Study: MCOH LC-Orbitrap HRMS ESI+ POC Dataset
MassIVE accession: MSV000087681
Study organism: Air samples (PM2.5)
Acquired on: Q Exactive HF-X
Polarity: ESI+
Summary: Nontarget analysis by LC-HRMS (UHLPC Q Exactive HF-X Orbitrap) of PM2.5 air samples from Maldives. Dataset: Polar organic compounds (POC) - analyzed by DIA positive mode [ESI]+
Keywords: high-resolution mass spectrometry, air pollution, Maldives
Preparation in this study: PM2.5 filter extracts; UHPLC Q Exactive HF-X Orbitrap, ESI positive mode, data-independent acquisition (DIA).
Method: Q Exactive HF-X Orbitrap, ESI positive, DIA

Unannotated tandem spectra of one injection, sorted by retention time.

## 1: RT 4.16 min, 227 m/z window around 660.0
[55.055,12]
[59.061,19]
[73.047,12]
[80.955,10]
[83.093,28]
[91.059,10]
[91.063,30]
[100.079,7]
[100.116,100]
[101.118,7]
[111.044,10]
[112.896,12]
[136.062,10]
[152.057,7]
[164.921,15]
[167.056,12]
[182.154,25]
[210.149,9]
[223.063,9]
[225.043,11]
[237.079,32]
[238.081,6]
[299.062,11]
[355.070,9]
[371.101,14]
[599.402,45]
[600.404,14]
[621.384,7]

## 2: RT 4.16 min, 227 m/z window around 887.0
[73.047,32]
[80.955,24]
[85.035,40]
[88.984,22]
[91.063,55]
[96.925,24]
[97.032,17]
[112.896,100]
[114.893,36]
[126.055,22]
[127.039,19]
[136.062,22]
[139.915,17]
[145.050,39]
[152.057,24]
[163.060,29]
[164.921,49]
[167.055,33]
[225.043,19]
[237.079,23]
[239.095,17]
[285.010,16]
[299.062,41]
[325.113,21]
[371.101,27]
[445.120,16]
[832.242,17]
[834.238,17]

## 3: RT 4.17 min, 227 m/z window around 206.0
[53.003,14]
[53.039,16]
[55.018,17]
[55.055,100]
[56.050,14]
[56.965,14]
[58.065,16]
[59.061,36]
[62.929,26]
[64.927,13]
[65.039,14]
[67.054,13]
[68.050,15]
[69.034,16]
[71.049,16]
[81.052,47]
[83.057,13]
[83.068,22]
[83.093,24]
[89.066,14]
[91.059,14]
[95.053,18]
[95.065,26]
[98.979,30]
[100.116,95]
[111.044,16]
[111.055,14]
[116.986,17]

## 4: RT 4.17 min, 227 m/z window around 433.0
[55.018,4]
[55.055,44]
[57.070,6]
[59.061,31]
[62.929,6]
[79.059,3]
[82.073,3]
[83.057,5]
[83.093,21]
[91.059,5]
[95.054,4]
[98.988,8]
[100.116,100]
[101.118,7]
[111.044,5]
[143.016,3]
[172.116,4]
[210.149,37]
[211.153,5]
[215.097,4]
[227.175,6]
[228.160,17]
[337.212,13]
[355.223,9]
[373.233,6]
[395.215,10]

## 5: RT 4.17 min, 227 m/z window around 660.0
[55.055,10]
[59.061,16]
[73.047,12]
[80.955,7]
[83.093,23]
[88.984,7]
[91.059,8]
[91.063,24]
[100.116,100]
[101.118,8]
[111.044,10]
[112.896,12]
[136.062,11]
[138.055,6]
[152.057,7]
[164.921,13]
[167.055,10]
[182.154,26]
[210.149,7]
[223.064,9]
[225.043,10]
[237.079,32]
[299.062,8]
[355.070,9]
[371.101,13]
[599.401,39]
[600.405,13]
[621.383,7]

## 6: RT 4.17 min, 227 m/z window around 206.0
[53.039,17]
[55.018,18]
[55.055,100]
[56.050,16]
[56.965,13]
[58.065,16]
[59.061,32]
[62.929,24]
[65.039,16]
[68.050,14]
[69.034,13]
[70.065,15]
[71.049,17]
[79.059,14]
[81.052,36]
[82.073,14]
[83.057,16]
[83.068,22]
[83.093,24]
[89.066,15]
[95.054,20]
[95.065,23]
[96.049,16]
[98.979,28]
[100.116,100]
[111.044,16]
[111.055,15]
[116.986,18]

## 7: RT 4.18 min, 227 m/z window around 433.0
[55.018,4]
[55.055,40]
[57.070,5]
[59.061,30]
[62.929,5]
[83.057,5]
[83.093,19]
[91.059,4]
[98.988,8]
[100.116,100]
[101.118,6]
[111.044,4]
[172.116,4]
[210.149,35]
[211.153,4]
[215.097,5]
[227.176,5]
[228.160,16]
[337.212,13]
[355.223,9]
[373.233,7]
[395.215,9]

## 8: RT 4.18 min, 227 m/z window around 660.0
[55.055,9]
[59.061,17]
[73.047,10]
[83.093,19]
[91.059,9]
[91.063,24]
[100.079,6]
[100.116,100]
[101.118,6]
[111.044,11]
[112.051,6]
[112.896,11]
[128.071,6]
[136.062,9]
[138.055,7]
[152.057,6]
[164.921,13]
[167.056,10]
[182.154,26]
[223.064,7]
[225.043,10]
[237.079,27]
[299.062,7]
[355.070,7]
[371.101,13]
[599.402,46]
[600.405,15]
[621.384,9]

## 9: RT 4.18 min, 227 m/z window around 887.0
[73.047,30]
[80.955,33]
[85.035,41]
[88.984,21]
[89.114,19]
[91.063,68]
[96.925,32]
[100.116,19]
[112.051,24]
[112.896,100]
[114.893,37]
[127.039,29]
[136.062,25]
[138.055,19]
[145.050,41]
[152.057,26]
[163.060,19]
[164.921,44]
[167.056,38]
[180.895,26]
[225.044,20]
[237.080,27]
[239.095,23]
[285.010,23]
[299.062,40]
[325.113,25]
[371.102,26]
[445.121,17]

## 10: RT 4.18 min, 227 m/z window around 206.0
[53.003,14]
[53.039,18]
[55.018,19]
[55.055,100]
[56.050,17]
[56.965,15]
[58.065,16]
[59.061,27]
[62.929,29]
[65.039,15]
[68.050,16]
[69.034,17]
[71.049,14]
[81.052,31]
[82.073,14]
[83.057,14]
[83.068,20]
[83.093,24]
[89.066,17]
[91.059,16]
[95.054,22]
[95.065,24]
[96.049,17]
[98.979,30]
[100.116,100]
[111.044,17]
[111.055,15]
[116.986,17]

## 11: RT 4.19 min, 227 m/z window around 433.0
[55.018,4]
[55.055,44]
[57.070,5]
[59.061,31]
[62.929,5]
[82.073,4]
[83.057,6]
[83.093,20]
[91.059,5]
[95.054,3]
[98.988,8]
[100.079,3]
[100.116,100]
[101.118,7]
[111.044,5]
[143.016,3]
[172.116,3]
[210.149,37]
[211.153,5]
[215.097,4]
[227.176,5]
[228.160,17]
[337.212,12]
[355.223,10]
[373.233,7]
[395.215,10]

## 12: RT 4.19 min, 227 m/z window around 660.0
[55.055,9]
[59.061,20]
[73.047,13]
[80.955,7]
[83.093,22]
[85.035,6]
[91.059,9]
[91.063,25]
[100.116,100]
[101.118,6]
[111.044,10]
[112.896,11]
[126.055,6]
[128.071,6]
[136.062,7]
[164.921,10]
[167.056,9]
[182.154,28]
[204.087,7]
[210.149,7]
[223.064,7]
[225.044,9]
[237.079,28]
[299.062,7]
[355.070,8]
[371.101,13]
[599.402,40]
[600.406,15]
